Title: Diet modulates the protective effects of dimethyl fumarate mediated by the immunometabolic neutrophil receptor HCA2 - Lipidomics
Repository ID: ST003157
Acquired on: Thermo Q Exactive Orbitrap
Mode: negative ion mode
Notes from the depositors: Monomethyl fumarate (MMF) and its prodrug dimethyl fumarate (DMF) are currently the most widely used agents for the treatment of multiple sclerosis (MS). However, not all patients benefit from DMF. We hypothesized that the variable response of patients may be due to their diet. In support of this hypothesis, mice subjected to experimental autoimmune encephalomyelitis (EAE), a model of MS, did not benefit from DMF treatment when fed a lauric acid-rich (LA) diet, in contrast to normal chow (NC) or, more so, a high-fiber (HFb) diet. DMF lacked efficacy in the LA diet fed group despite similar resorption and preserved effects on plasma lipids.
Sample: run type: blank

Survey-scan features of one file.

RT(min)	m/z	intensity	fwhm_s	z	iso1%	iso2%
8.97	954.463	7.0e4	10	-	-	-
8.97	1019.457	6.5e4	11	-	-	-
8.97	1096.457	5.9e4	10	-	-	-
8.97	883.482	5.7e4	12	-	-	-
8.97	283.264	3.7e4	19	-	-	-
8.99	1488.408	7.2e4	17	-	-	-
8.99	1248.395	7.1e4	8	-	-	-
8.99	1421.423	6.9e4	16	-	-	-
8.99	1412.396	4.0e4	8	-	-	-
9.07	563.263	7.1e4	8	-	-	-
9.07	573.291	6.4e4	7	-	-	-
9.07	565.260	3.8e4	7	-	-	-
9.07	408.907	2.0e4	8	-	-	-
9.09	868.715	7.3e4	4	-	-	-
9.09	1258.552	7.0e4	8	1	41	-
9.09	493.324	6.5e4	7	-	-	-
9.09	443.102	6.4e4	6	-	-	-
9.09	609.343	5.6e4	8	1	42	-
9.09	806.880	5.5e4	27	-	-	-
9.09	353.201	5.4e4	11	-	-	-
9.09	860.853	5.2e4	26	-	-	-
9.09	384.936	5.1e4	13	-	-	-
9.09	466.940	5.1e4	27	-	-	-
9.09	592.887	4.9e4	24	-	-	-
9.09	514.895	4.8e4	26	-	-	-
9.09	1326.540	4.8e4	7	1	69	-
9.09	473.284	4.6e4	8	-	-	-
9.09	309.175	4.6e4	8	-	-	-
9.09	441.089	4.0e4	15	-	-	-
9.09	311.202	3.9e4	33	-	-	-
9.09	1556.398	3.7e4	7	-	-	-
9.09	538.283	3.5e4	8	-	-	-
9.09	265.149	3.5e4	6	-	-	-
9.09	650.871	3.4e4	27	-	-	-
9.09	512.881	3.2e4	26	-	-	-
9.09	536.283	3.1e4	6	-	-	-
9.09	297.154	2.9e4	9	-	-	-
9.09	535.284	2.8e4	6	-	-	-
9.09	565.128	2.8e4	25	-	-	-
9.09	441.254	2.7e4	6	-	-	-
